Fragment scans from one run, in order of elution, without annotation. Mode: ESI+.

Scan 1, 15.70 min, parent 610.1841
(100.112 145)
(149.045 1656)
(167.056 331)
(184.073 2778)
(221.085 2707)
(225.042 245)
(239.095 1398)
(267.000 352)
(268.978 122)
(281.052 1444)
(285.010 2851)
(299.062 1870)
(344.977 429)
(355.070 9999)
(359.032 142)
(400.985 1119)
(415.037 991)
(418.997 693)
(425.327 275)
(489.056 157)

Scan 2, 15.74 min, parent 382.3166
(103.047 9999)
(115.133 186)
(162.995 193)
(175.077 6244)
(185.070 155)
(231.131 145)
(234.065 216)
(260.903 222)
(262.104 141)
(277.193 306)
(284.274 198)
(298.147 299)
(301.214 193)
(319.152 497)
(320.216 200)
(322.259 435)
(323.209 534)
(324.167 752)
(325.254 342)
(326.264 198)
(327.159 191)
(337.268 3401)
(337.965 314)
(340.131 297)
(347.414 229)
(353.341 166)
(364.265 3552)
(365.206 1603)

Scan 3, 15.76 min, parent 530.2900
(269.212 209)
(291.332 208)
(359.194 1304)
(387.364 121)
(388.425 309)
(389.270 9999)
(390.042 229)
(467.413 118)
(484.551 139)
(485.367 6650)
(486.268 154)
(512.381 271)

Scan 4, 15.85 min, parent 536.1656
(104.107 743)
(147.066 313)
(149.045 5424)
(167.055 1289)
(184.073 1640)
(221.084 1130)
(223.064 1044)
(225.043 399)
(239.095 563)
(281.051 7172)
(283.028 194)
(297.082 101)
(299.062 9999)
(326.966 596)
(341.018 882)
(344.976 2453)
(355.069 269)
(359.029 1598)
(415.037 4199)
(503.115 128)
(518.323 115)

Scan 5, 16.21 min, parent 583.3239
(195.176 413)
(272.208 182)
(281.284 146)
(283.168 159)
(300.152 171)
(341.259 3056)
(345.372 137)
(421.376 287)
(427.332 287)
(429.431 281)
(435.397 238)
(457.179 153)
(483.412 163)
(485.422 227)
(489.734 181)
(502.363 277)
(507.154 165)
(520.401 324)
(522.109 246)
(523.479 303)
(525.382 900)
(537.863 355)
(538.596 1113)
(540.218 280)
(547.138 305)
(554.865 169)
(565.325 9999)
(566.337 796)

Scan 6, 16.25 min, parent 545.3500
(98.009 107)
(104.107 4628)
(105.111 702)
(134.934 135)
(156.185 105)
(184.073 9999)
(185.077 1694)
(191.913 114)
(233.279 137)
(258.104 157)
(313.004 125)
(324.239 158)
(345.323 127)
(485.223 138)
(491.441 126)
(517.510 110)
(527.331 842)
(545.342 1302)

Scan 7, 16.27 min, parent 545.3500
(183.991 2695)
(184.980 798)
(263.206 116)
(281.258 117)
(313.309 227)
(355.333 133)
(364.370 113)
(371.388 124)
(384.372 163)
(413.357 176)
(445.355 115)
(447.380 269)
(474.118 130)
(482.444 392)
(485.293 353)
(486.442 503)
(487.431 354)
(492.376 153)
(499.247 371)
(500.368 1577)
(503.597 207)
(510.342 203)
(523.894 154)
(527.394 9999)
(528.361 1107)
(529.298 181)
(535.872 118)
(537.469 122)

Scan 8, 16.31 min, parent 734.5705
(183.953 9999)
(184.849 250)
(373.157 120)
(431.273 183)
(479.317 154)
(485.431 164)
(549.531 2141)
(550.364 239)
(589.384 109)
(635.555 113)
(636.635 237)
(647.429 154)
(653.421 174)
(671.471 461)
(674.303 312)
(676.430 350)
(686.160 123)
(689.313 280)
(716.404 1147)
(717.583 1459)
(718.922 200)
(734.566 391)

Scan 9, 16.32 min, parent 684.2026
(95.020 218)
(100.112 381)
(119.066 269)
(149.045 5068)
(167.055 670)
(177.940 253)
(184.073 2175)
(215.956 263)
(221.084 4411)
(223.062 329)
(225.043 3418)
(239.095 1651)
(249.190 264)
(267.001 411)
(281.051 1767)
(285.010 3615)
(287.066 269)
(287.961 249)
(299.063 1983)
(324.988 886)
(341.018 6240)
(342.998 428)
(355.070 3239)
(359.029 9999)
(371.881 251)
(400.985 1261)
(418.998 867)
(429.088 649)

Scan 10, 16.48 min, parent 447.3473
(85.048 2004)
(99.111 1274)
(141.059 6845)
(149.044 684)
(167.082 305)
(185.171 335)
(259.113 309)
(269.175 382)
(289.120 8910)
(307.198 4108)
(309.137 355)
(319.197 281)
(335.257 740)
(343.147 463)
(353.253 1451)
(373.367 386)
(384.164 1248)
(387.227 818)
(389.202 635)
(391.133 3440)
(392.180 398)
(401.404 315)
(402.406 779)
(411.161 684)
(415.194 303)
(429.319 3108)
(430.985 9999)
(431.914 692)

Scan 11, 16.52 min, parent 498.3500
(104.107 341)
(105.111 128)
(184.074 9999)
(185.077 4082)
(186.078 3000)
(480.336 445)
(498.346 702)

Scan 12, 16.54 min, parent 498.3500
(184.033 7045)
(185.035 3257)
(186.008 2422)
(399.324 119)
(417.384 185)
(435.408 467)
(443.093 1199)
(453.363 560)
(463.245 106)
(478.389 394)
(480.356 9999)
(481.410 666)

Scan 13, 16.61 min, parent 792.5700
(508.431 102)
(509.346 146)
(605.674 1100)
(606.648 2441)
(607.595 9999)
(608.525 347)
(651.691 768)
(705.600 126)
(732.243 149)
(733.461 163)
(774.528 714)
(775.573 339)

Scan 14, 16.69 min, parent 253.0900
(101.105 171)
(111.137 456)
(115.134 195)
(123.061 674)
(125.098 286)
(135.102 221)
(137.071 292)
(139.016 265)
(151.126 387)
(165.172 385)
(169.064 558)
(175.086 519)
(183.158 244)
(193.090 1560)
(194.967 2632)
(195.938 147)
(207.169 1638)
(207.990 136)
(209.227 299)
(210.193 156)
(211.021 4043)
(211.887 151)
(217.212 2534)
(221.168 415)
(223.180 145)
(225.814 259)
(235.191 9999)
(236.040 434)

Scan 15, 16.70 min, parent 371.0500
(116.968 1423)
(118.984 189)
(159.015 281)
(161.030 145)
(184.856 105)
(192.898 266)
(195.036 9999)
(252.955 160)
(268.950 810)
(295.001 158)
(310.997 986)
(329.008 1105)
(353.044 447)
(371.055 611)

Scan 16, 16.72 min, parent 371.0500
(111.133 347)
(129.014 1838)
(147.003 1268)
(161.035 189)
(195.049 1841)
(227.156 188)
(237.191 140)
(241.156 1815)
(252.921 251)
(259.143 6098)
(268.303 376)
(269.014 370)
(281.262 277)
(282.348 282)
(286.894 222)
(294.990 943)
(309.222 195)
(311.043 469)
(325.276 541)
(326.292 711)
(327.244 218)
(328.327 329)
(328.991 9999)
(330.014 420)
(352.246 740)
(353.180 3010)
(354.392 734)
(355.099 2580)

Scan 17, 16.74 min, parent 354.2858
(103.073 9999)
(175.059 6860)
(267.063 164)
(308.277 243)
(309.254 453)
(312.221 102)
(319.296 117)
(336.245 867)
(337.213 3459)

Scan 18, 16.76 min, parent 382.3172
(103.036 9999)
(121.020 186)
(175.145 5717)
(195.215 275)
(222.221 232)
(239.216 186)
(242.242 195)
(271.062 191)
(279.345 162)
(283.181 292)
(284.996 170)
(298.189 228)
(322.182 356)
(323.165 300)
(327.122 3164)
(327.788 233)
(333.985 190)
(337.322 3440)
(338.016 263)
(339.060 351)
(340.035 249)
(341.134 279)
(346.300 385)
(347.346 325)
(362.221 175)
(364.234 3015)
(365.283 1900)
(372.935 209)

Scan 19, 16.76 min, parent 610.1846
(95.086 140)
(104.107 229)
(147.066 274)
(149.045 4455)
(152.199 144)
(167.056 884)
(172.146 142)
(184.073 3230)
(203.008 273)
(221.084 5307)
(225.043 510)
(239.095 2438)
(266.999 1252)
(268.979 314)
(281.052 3100)
(283.033 189)
(285.010 9999)
(299.062 4592)
(326.965 323)
(339.041 327)
(341.019 173)
(344.977 1550)
(355.070 9164)
(359.028 255)
(400.985 2293)
(415.038 745)
(418.996 1299)
(425.329 226)

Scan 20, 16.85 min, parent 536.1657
(100.112 177)
(104.107 109)
(147.065 377)
(149.045 5786)
(167.055 1257)
(184.074 247)
(195.003 260)
(221.084 1178)
(223.063 962)
(225.043 478)
(239.095 597)
(281.051 6982)
(283.030 109)
(297.084 120)
(299.062 9999)
(326.966 723)
(341.019 943)
(344.976 2463)
(355.071 259)
(359.029 1285)
(395.278 139)
(415.037 3776)
(503.109 136)

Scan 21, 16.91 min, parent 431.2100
(95.026 1582)
(98.984 4465)
(140.987 729)
(143.085 68)
(149.037 207)
(151.040 60)
(161.073 1376)
(161.096 397)
(179.083 141)
(207.056 63)
(208.953 605)
(210.950 250)
(215.083 55)
(225.044 4350)
(225.067 1741)
(233.107 74)
(251.120 78)
(281.131 341)
(289.177 55)
(311.295 305)
(312.296 75)
(329.144 60)
(337.193 672)
(343.015 161)
(361.026 275)
(431.211 9999)

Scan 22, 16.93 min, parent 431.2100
(161.068 666)
(208.968 1037)
(210.926 572)
(224.979 7470)
(237.012 1372)
(281.120 325)
(311.321 796)
(312.313 226)
(318.889 4838)
(320.122 757)
(320.865 9999)
(321.790 684)
(326.353 264)
(337.276 796)
(341.058 617)
(342.017 410)
(342.960 2189)
(343.958 317)
(368.303 621)
(371.116 381)
(373.208 393)
(375.171 2549)
(385.109 457)
(386.255 666)
(395.407 349)
(412.443 506)
(413.342 1570)
(414.192 448)

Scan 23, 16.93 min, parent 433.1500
(98.984 4177)
(100.112 64)
(117.010 164)
(147.022 88)
(147.117 198)
(159.081 77)
(161.132 70)
(186.995 100)
(208.953 977)
(210.950 1297)
(215.144 212)
(216.242 77)
(223.053 146)
(225.044 278)
(225.065 67)
(226.048 130)
(226.072 121)
(244.997 664)
(271.205 195)
(279.115 195)
(299.853 55)
(313.275 114)
(320.921 181)
(321.029 561)
(322.918 186)
(377.092 1146)
(433.154 9999)

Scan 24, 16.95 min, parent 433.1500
(127.044 887)
(141.115 689)
(208.902 604)
(210.964 966)
(215.139 518)
(223.027 563)
(225.079 826)
(226.143 634)
(244.987 473)
(269.024 1252)
(271.203 578)
(275.147 879)
(279.149 2333)
(289.100 732)
(293.231 574)
(318.980 1188)
(320.934 9999)
(322.102 825)
(322.892 6479)
(335.116 5190)
(356.846 510)
(370.232 697)
(375.095 589)
(377.040 8329)
(388.323 2154)
(414.369 497)
(415.245 2739)
(416.298 770)

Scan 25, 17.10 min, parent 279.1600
(121.090 145)
(123.150 157)
(137.043 285)
(139.135 152)
(148.907 2522)
(159.147 151)
(163.170 214)
(164.130 160)
(166.982 774)
(181.042 137)
(194.933 297)
(197.093 155)
(204.942 9999)
(205.904 235)
(207.138 174)
(209.114 327)
(215.176 154)
(219.210 344)
(221.182 358)
(223.071 328)
(233.183 435)
(235.067 317)
(236.981 280)
(237.982 346)
(243.155 530)
(244.236 252)
(261.092 3418)
(262.132 978)

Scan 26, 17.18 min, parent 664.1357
(184.131 2484)
(339.379 1289)
(353.340 1020)
(410.197 1390)
(445.419 1138)
(479.419 3286)
(518.620 1631)
(540.562 1284)
(551.539 2108)
(552.587 1564)
(559.439 2309)
(562.348 1349)
(566.493 3003)
(582.206 1166)
(601.409 3208)
(604.549 1774)
(605.946 1756)
(607.492 6249)
(608.526 4841)
(616.484 1254)
(618.871 4160)
(619.761 2946)
(621.506 9379)
(629.482 2123)
(630.441 1007)
(645.557 4004)
(646.435 9999)
(647.513 9228)

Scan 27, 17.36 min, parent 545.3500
(104.107 3747)
(104.867 605)
(115.114 450)
(146.983 821)
(156.068 432)
(184.073 9999)
(185.077 1694)
(317.935 466)
(339.217 547)
(493.830 419)
(535.009 450)

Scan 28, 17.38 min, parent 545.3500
(184.100 2108)
(185.054 452)
(207.094 318)
(207.947 271)
(292.273 289)
(300.166 321)
(317.250 277)
(340.064 311)
(363.119 295)
(383.001 311)
(404.430 280)
(409.927 283)
(440.141 495)
(441.267 601)
(457.318 275)
(459.267 328)
(469.171 309)
(482.309 634)
(485.176 1072)
(486.288 3005)
(486.946 565)
(499.433 983)
(500.367 2059)
(501.273 519)
(503.156 309)
(509.384 957)
(527.286 9999)
(528.393 6381)

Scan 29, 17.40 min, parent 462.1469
(100.108 139)
(123.053 108)
(125.080 143)
(137.042 117)
(141.153 107)
(157.054 110)
(201.227 108)
(276.176 103)
(322.153 180)
(332.224 137)
(357.318 196)
(362.274 113)
(363.396 195)
(365.264 127)
(381.066 139)
(388.289 171)
(399.294 787)
(402.210 285)
(405.148 128)
(417.141 738)
(425.984 139)
(434.230 265)
(443.387 347)
(444.471 2739)
(445.196 9999)
(446.237 192)

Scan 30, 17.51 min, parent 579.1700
(271.166 202)
(279.078 392)
(322.014 384)
(322.941 429)
(335.129 835)
(433.163 1273)
(467.107 121)
(497.212 207)
(519.451 343)
(523.170 859)
(534.711 107)
(549.138 9999)
(549.975 173)
(550.834 105)
(561.259 1594)
(562.172 256)
(570.503 416)

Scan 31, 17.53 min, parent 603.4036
(193.191 111)
(250.869 119)
(263.238 115)
(265.283 153)
(267.256 190)
(321.259 104)
(341.379 101)
(462.471 185)
(505.451 197)
(518.382 8388)
(519.451 133)
(527.428 184)
(529.617 300)
(533.807 145)
(540.375 283)
(543.068 166)
(544.362 1196)
(545.378 9999)
(546.035 461)
(547.553 140)
(558.236 240)
(568.268 108)
(573.661 125)
(585.471 984)
(586.385 416)

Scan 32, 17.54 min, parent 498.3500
(104.107 5112)
(105.111 1500)
(106.111 194)
(125.000 109)
(184.073 9999)
(185.077 4262)
(186.078 3003)
(255.233 130)
(259.113 126)
(260.115 127)
(315.279 295)
(480.337 1044)
(498.346 2207)

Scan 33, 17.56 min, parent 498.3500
(104.092 790)
(105.069 319)
(184.046 2712)
(185.036 1232)
(186.026 670)
(478.465 516)
(479.391 4116)
(480.373 9999)
(481.090 481)

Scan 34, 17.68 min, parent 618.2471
(102.092 296)
(104.107 4038)
(124.074 256)
(126.025 209)
(135.081 179)
(146.982 345)
(166.941 324)
(184.073 782)
(185.098 9999)
(186.106 222)
(206.056 457)
(226.014 4057)
(229.089 247)
(242.912 240)
(260.066 156)
(284.924 180)
(288.978 1650)
(289.987 339)
(305.981 3308)
(313.273 190)
(346.012 539)
(457.233 1460)
(478.329 2285)
(515.331 233)
(516.306 227)
(574.404 1754)
(600.231 154)
(618.247 3069)

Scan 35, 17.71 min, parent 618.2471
(184.064 191)
(225.988 1306)
(306.062 536)
(346.061 249)
(478.380 1212)
(549.344 169)
(558.376 105)
(559.396 149)
(573.195 111)
(574.426 9999)
(575.428 244)
(600.271 1310)
(601.282 432)

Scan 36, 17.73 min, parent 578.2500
(184.079 170)
(249.973 222)
(262.957 133)
(265.177 129)
(268.015 391)
(293.963 354)
(305.091 110)
(306.115 144)
(321.987 5273)
(323.988 307)
(424.250 137)
(437.264 330)
(457.267 111)
(488.234 1529)
(490.425 104)
(501.271 195)
(504.224 174)
(505.285 131)
(517.290 213)
(518.388 726)
(520.351 195)
(530.235 104)
(531.708 121)
(532.329 139)
(548.238 220)
(560.267 9999)
(561.388 516)
(569.884 434)

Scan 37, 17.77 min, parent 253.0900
(59.085 1861)
(100.117 171)
(112.993 206)
(123.140 512)
(124.073 255)
(135.122 148)
(137.098 388)
(141.183 543)
(153.090 402)
(169.018 894)
(171.201 511)
(175.065 316)
(176.995 776)
(181.159 202)
(189.108 152)
(191.133 168)
(193.118 1143)
(195.021 3813)
(197.127 901)
(207.147 1316)
(208.996 307)
(211.070 4438)
(211.996 321)
(217.179 1875)
(221.182 184)
(225.142 278)
(235.154 9999)
(236.138 367)

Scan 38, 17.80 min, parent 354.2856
(103.032 9999)
(163.000 152)
(175.055 7377)
(267.010 389)
(294.117 203)
(309.291 518)
(318.384 191)
(336.202 1075)
(337.178 4453)

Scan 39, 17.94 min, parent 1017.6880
(104.107 1719)
(125.000 224)
(184.073 9999)
(478.329 430)
(496.340 2386)
(504.346 143)
(522.355 531)

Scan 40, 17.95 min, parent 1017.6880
(478.320 1361)
(496.353 9467)
(504.448 1239)
(510.424 936)
(522.371 9999)
(523.383 221)
(536.442 545)
(581.432 126)
(625.485 4462)
(679.527 688)
(958.698 146)
(999.685 114)

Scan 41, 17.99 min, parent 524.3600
(125.032 118)
(184.031 9999)
(185.037 2573)
(186.044 1531)
(240.133 141)
(273.141 109)
(295.984 104)
(339.316 1389)
(419.337 260)
(443.289 153)
(461.282 402)
(464.241 113)
(478.370 904)
(479.321 1341)
(496.404 841)
(497.391 152)
(504.567 187)
(505.435 1276)
(506.385 8329)
(507.348 395)
(515.463 374)

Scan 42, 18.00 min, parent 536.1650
(100.112 126)
(104.107 554)
(146.982 129)
(147.066 332)
(149.045 5746)
(167.055 1280)
(184.073 760)
(221.084 1179)
(223.064 1035)
(225.043 408)
(239.095 599)
(281.051 7460)
(283.029 129)
(297.081 171)
(299.062 9999)
(326.966 567)
(341.018 911)
(344.977 2329)
(355.071 203)
(359.029 1418)
(415.037 4069)
(459.254 120)
(503.111 116)

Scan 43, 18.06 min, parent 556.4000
(123.118 358)
(184.161 635)
(311.239 562)
(323.277 325)
(371.310 489)
(415.322 9999)
(424.516 295)
(433.399 986)
(438.235 412)
(439.440 285)
(453.436 373)
(456.377 279)
(457.523 584)
(464.538 701)
(469.387 415)
(475.421 1492)
(493.350 5151)
(496.254 545)
(497.408 1915)
(498.481 5961)
(500.369 265)
(510.703 610)
(511.424 4133)
(512.349 345)
(520.331 400)
(524.336 382)
(538.380 3913)
(539.400 5981)

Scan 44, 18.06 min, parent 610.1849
(100.112 309)
(104.107 295)
(146.982 253)
(147.066 292)
(149.045 4162)
(167.056 922)
(184.073 3491)
(203.008 1009)
(206.055 212)
(221.084 4768)
(225.043 609)
(239.095 2505)
(262.081 233)
(266.999 1324)
(268.888 187)
(268.977 423)
(281.051 3139)
(285.010 9999)
(297.951 324)
(299.062 4057)
(326.966 359)
(339.038 250)
(344.977 1333)
(355.070 8647)
(359.031 299)
(400.985 2871)
(415.036 751)
(418.995 1152)

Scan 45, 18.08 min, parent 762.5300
(100.112 206)
(104.107 5009)
(120.010 132)
(125.000 221)
(126.061 144)
(128.881 144)
(146.891 126)
(166.814 131)
(184.073 9999)
(185.077 253)
(220.816 130)
(385.776 147)
(419.185 341)
(449.199 211)
(466.853 136)
(475.217 594)
(478.260 1254)
(534.288 843)
(577.517 1802)
(717.058 143)

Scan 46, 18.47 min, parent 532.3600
(375.186 108)
(389.404 457)
(390.318 316)
(391.289 1976)
(431.192 2125)
(469.221 208)
(487.271 9999)
(488.206 233)
(514.297 444)
(515.369 237)

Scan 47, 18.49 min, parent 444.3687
(144.987 3401)
(167.138 830)
(239.051 1719)
(247.259 1236)
(255.246 1396)
(265.251 2241)
(269.158 1417)
(281.308 884)
(283.240 1326)
(297.360 873)
(311.287 717)
(335.099 651)
(337.289 1098)
(345.277 1573)
(363.364 1078)
(367.239 6630)
(373.302 1880)
(381.243 6319)
(384.223 1701)
(385.292 9999)
(386.368 1009)
(398.039 667)
(399.234 8140)
(400.317 1040)
(409.286 750)
(426.245 4988)
(427.272 4190)
(429.013 1845)

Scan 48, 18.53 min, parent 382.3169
(103.052 9999)
(119.140 188)
(123.063 188)
(154.102 280)
(157.147 147)
(175.102 6572)
(199.224 159)
(203.148 203)
(222.269 250)
(248.143 142)
(264.180 174)
(284.355 173)
(294.102 267)
(319.164 250)
(322.198 515)
(323.269 236)
(324.205 336)
(334.093 156)
(337.223 2575)
(338.193 246)
(339.137 257)
(340.150 532)
(341.194 319)
(346.193 796)
(347.337 440)
(352.206 225)
(364.235 5141)
(365.375 1340)

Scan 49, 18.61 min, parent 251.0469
(109.106 267)
(113.029 649)
(117.111 1362)
(119.151 315)
(123.128 1095)
(127.124 270)
(135.156 440)
(141.028 192)
(149.198 520)
(155.060 228)
(163.176 271)
(173.198 217)
(175.075 1380)
(177.114 638)
(179.100 389)
(181.219 449)
(183.047 207)
(187.168 514)
(191.212 843)
(193.117 1199)
(201.153 218)
(207.084 292)
(209.172 385)
(215.218 1914)
(219.152 167)
(223.246 265)
(233.139 9999)
(234.177 463)

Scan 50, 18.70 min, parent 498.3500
(100.112 255)
(104.107 4963)
(105.110 1649)
(106.111 253)
(167.980 538)
(184.073 9999)
(185.077 3840)
(186.078 2890)
(259.115 109)
(260.117 117)
(315.281 240)
(437.204 1920)
(480.336 1339)
(498.346 2553)

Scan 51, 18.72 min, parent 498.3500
(104.120 421)
(184.028 1201)
(185.011 763)
(186.092 550)
(357.353 112)
(417.337 169)
(435.330 741)
(437.225 1421)
(438.262 249)
(440.261 129)
(443.261 105)
(453.272 910)
(462.482 123)
(478.407 331)
(480.370 9999)
(481.387 543)

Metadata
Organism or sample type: Mus musculus
Instrument: LTQ Orbitrap Velos
Time: 4 days
Method: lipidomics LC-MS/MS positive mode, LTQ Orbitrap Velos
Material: lung
Data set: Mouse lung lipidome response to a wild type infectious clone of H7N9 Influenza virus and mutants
